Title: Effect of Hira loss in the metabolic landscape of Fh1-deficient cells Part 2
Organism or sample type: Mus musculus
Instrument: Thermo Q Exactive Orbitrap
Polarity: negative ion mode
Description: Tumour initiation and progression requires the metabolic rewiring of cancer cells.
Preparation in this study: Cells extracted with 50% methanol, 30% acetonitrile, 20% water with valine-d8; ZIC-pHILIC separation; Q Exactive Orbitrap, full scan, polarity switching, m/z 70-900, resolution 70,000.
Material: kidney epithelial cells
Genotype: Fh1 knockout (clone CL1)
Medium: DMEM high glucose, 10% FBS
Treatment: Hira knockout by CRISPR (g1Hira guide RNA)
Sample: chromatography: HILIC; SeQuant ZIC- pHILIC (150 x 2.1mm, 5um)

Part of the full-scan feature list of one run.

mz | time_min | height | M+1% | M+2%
335.050 | 8.75 | 9.7e5 | 11 | -
440.165 | 8.75 | 5.6e5 | 28 | 31
304.016 | 8.75 | 4.5e5 | - | -
116.072 | 8.75 | 4.4e5 | - | -
218.103 | 8.75 | 1.5e5 | - | -
136.863 | 8.75 | 1.3e5 | - | -
170.082 | 8.75 | 1.1e5 | - | -
457.146 | 8.77 | 2.0e5 | - | -
215.056 | 8.77 | 1.4e5 | - | -
371.137 | 8.77 | 1.1e5 | - | -
276.057 | 8.77 | 1.1e5 | - | -
199.098 | 8.77 | 1.0e5 | - | -
87.009 | 8.79 | 8.4e5 | - | -
132.868 | 8.79 | 5.0e5 | - | -
171.832 | 8.79 | 2.1e5 | - | -
172.830 | 8.79 | 1.6e5 | - | -
405.192 | 8.79 | 1.3e5 | - | -
517.101 | 8.79 | 1.2e5 | - | -
226.109 | 8.79 | 1.1e5 | - | -
85.030 | 8.81 | 5.8e5 | - | -
784.151 | 8.81 | 5.3e5 | 35 | 11
136.892 | 8.81 | 5.3e5 | - | -
369.099 | 8.81 | 2.2e5 | - | -
154.037 | 8.81 | 2.1e5 | - | -
103.040 | 8.81 | 1.7e5 | - | -
368.125 | 8.81 | 1.6e5 | - | -
154.928 | 8.81 | 1.1e5 | - | -
241.218 | 8.81 | 1.0e5 | - | -
245.114 | 8.83 | 9.5e5 | 14 | -
98.025 | 8.83 | 9.2e5 | - | -
369.121 | 8.83 | 7.0e5 | 11 | -
71.014 | 8.83 | 4.6e5 | - | -
167.837 | 8.83 | 3.7e5 | - | -
134.865 | 8.83 | 2.6e5 | - | -
135.895 | 8.83 | 2.0e5 | - | -
82.954 | 8.83 | 1.8e5 | - | -
391.572 | 8.83 | 1.4e5 | - | -
155.071 | 8.83 | 1.1e5 | - | -
137.036 | 8.83 | 9.8e4 | - | -
101.024 | 8.85 | 1.0e6 | - | -
169.834 | 8.85 | 4.0e5 | - | -
256.236 | 8.85 | 3.6e5 | - | -
117.056 | 8.85 | 1.4e5 | - | -
100.004 | 8.85 | 1.2e5 | - | -
199.134 | 8.85 | 1.0e5 | - | -
73.030 | 8.87 | 7.9e5 | - | -
124.122 | 8.87 | 1.8e5 | - | -
185.118 | 8.87 | 1.2e5 | - | -
215.063 | 8.87 | 1.1e5 | - | -
164.072 | 8.89 | 3.2e5 | - | -
275.054 | 8.91 | 1.3e6 | - | -
202.084 | 8.91 | 3.3e5 | - | -
224.013 | 8.91 | 1.9e5 | - | -
303.002 | 8.91 | 1.4e5 | - | -
214.071 | 8.91 | 1.3e5 | - | -
119.035 | 8.93 | 1.2e6 | - | -
129.092 | 8.93 | 1.2e6 | - | -
192.051 | 8.93 | 5.9e5 | - | -
144.111 | 8.93 | 2.4e5 | - | -
168.836 | 8.93 | 1.9e5 | - | -
214.996 | 8.96 | 1.1e5 | - | -
277.051 | 8.98 | 4.3e5 | - | -
427.127 | 8.98 | 1.8e5 | - | -
456.132 | 8.98 | 1.8e5 | - | -
111.045 | 8.98 | 9.9e4 | - | -
232.094 | 9.00 | 5.6e5 | 11 | -
167.058 | 9.00 | 3.8e5 | - | -
168.050 | 9.00 | 3.1e5 | - | -
178.072 | 9.00 | 2.7e5 | - | -
186.088 | 9.00 | 2.3e5 | - | -
239.078 | 9.00 | 2.1e5 | - | -
254.078 | 9.00 | 1.3e5 | - | -
170.833 | 9.02 | 2.8e5 | - | -
248.973 | 9.02 | 2.4e5 | - | -
210.081 | 9.02 | 1.3e5 | - | -
214.948 | 9.02 | 1.2e5 | - | -
148.044 | 9.02 | 1.2e5 | - | -
270.102 | 9.02 | 1.0e5 | - | -
258.982 | 9.04 | 8.2e5 | - | -
185.155 | 9.04 | 3.3e5 | - | -
300.112 | 9.04 | 2.4e5 | - | -
221.182 | 9.04 | 2.3e5 | - | -
215.056 | 9.04 | 1.9e5 | - | -
215.119 | 9.04 | 1.2e5 | - | -
137.001 | 9.04 | 1.0e5 | - | -
87.009 | 9.06 | 1.1e6 | - | -
78.919 | 9.06 | 1.8e5 | - | -
215.016 | 9.06 | 1.3e5 | - | -
601.232 | 9.06 | 1.2e5 | - | -
201.038 | 9.06 | 1.2e5 | - | -
205.160 | 9.06 | 1.2e5 | - | -
127.051 | 9.06 | 1.1e5 | - | -
111.009 | 9.06 | 1.1e5 | - | -
390.145 | 9.08 | 1.1e6 | 15 | -
215.042 | 9.08 | 5.1e5 | - | -
95.976 | 9.08 | 2.4e5 | - | -
381.102 | 9.08 | 1.8e5 | - | -
330.123 | 9.08 | 1.6e5 | - | -
122.033 | 9.08 | 1.3e5 | - | -
153.017 | 9.08 | 1.3e5 | - | -
